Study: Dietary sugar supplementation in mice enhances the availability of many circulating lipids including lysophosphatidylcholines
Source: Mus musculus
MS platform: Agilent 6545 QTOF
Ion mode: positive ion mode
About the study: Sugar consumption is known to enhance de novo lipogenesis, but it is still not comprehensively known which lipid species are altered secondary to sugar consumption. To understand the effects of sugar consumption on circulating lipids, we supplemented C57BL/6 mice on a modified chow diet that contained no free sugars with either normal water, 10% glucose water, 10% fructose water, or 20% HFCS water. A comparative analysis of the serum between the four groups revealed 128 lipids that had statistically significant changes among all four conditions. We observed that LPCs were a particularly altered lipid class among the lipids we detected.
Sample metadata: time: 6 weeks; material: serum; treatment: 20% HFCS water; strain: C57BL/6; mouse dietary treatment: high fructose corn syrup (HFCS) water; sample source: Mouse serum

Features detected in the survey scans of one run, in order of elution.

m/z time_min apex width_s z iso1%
1078.8 2.25 6.2e2 25 - -
668.0 2.25 4.5e2 22 - -
244.3 2.26 1.7e3 8 1 15
269.2 2.26 9.0e2 8 1 26
163.1 2.26 3.9e2 8 - -
158.2 2.27 7.8e2 6 - -
595.4 2.27 4.9e2 8 - -
265.3 2.27 4.0e2 9 - -
415.2 2.28 1.0e3 6 - -
528.9 2.28 8.1e2 94 - -
507.3 2.30 4.9e2 7 - -
551.3 2.30 4.8e2 7 - -
570.4 2.30 4.1e2 6 - -
272.3 2.31 8.7e2 2 - -
484.0 2.31 7.5e2 12 - -
481.3 2.32 5.9e2 8 - -
269.2 2.32 4.9e2 6 - -
288.3 2.32 3.8e2 9 - -
483.6 2.33 5.9e2 17 - -
276.3 2.33 5.9e2 7 - -
302.2 2.34 1.8e3 7 - -
498.8 2.34 1.4e3 6 - -
499.3 2.34 9.0e2 6 - -
171.1 2.34 4.4e2 6 - -
236.2 2.34 3.5e2 6 - -
272.3 2.35 1.2e3 6 - -
267.2 2.35 7.8e2 5 - -
227.3 2.35 7.1e2 7 - -
725.5 2.35 6.6e2 12 - -
1144.7 2.35 6.1e2 105 - -
254.3 2.35 4.1e2 6 - -
996.6 2.35 4.0e2 6 - -
256.2 2.35 4.8e2 17 - -
290.3 2.35 4.4e2 3 - -
480.3 2.36 2.1e3 4 - -
436.3 2.36 1.0e3 7 - -
165.2 2.36 5.2e2 7 - -
335.2 2.36 5.1e2 32 - -
303.2 2.37 4.5e2 7 - -
285.2 2.38 5.0e2 7 - -
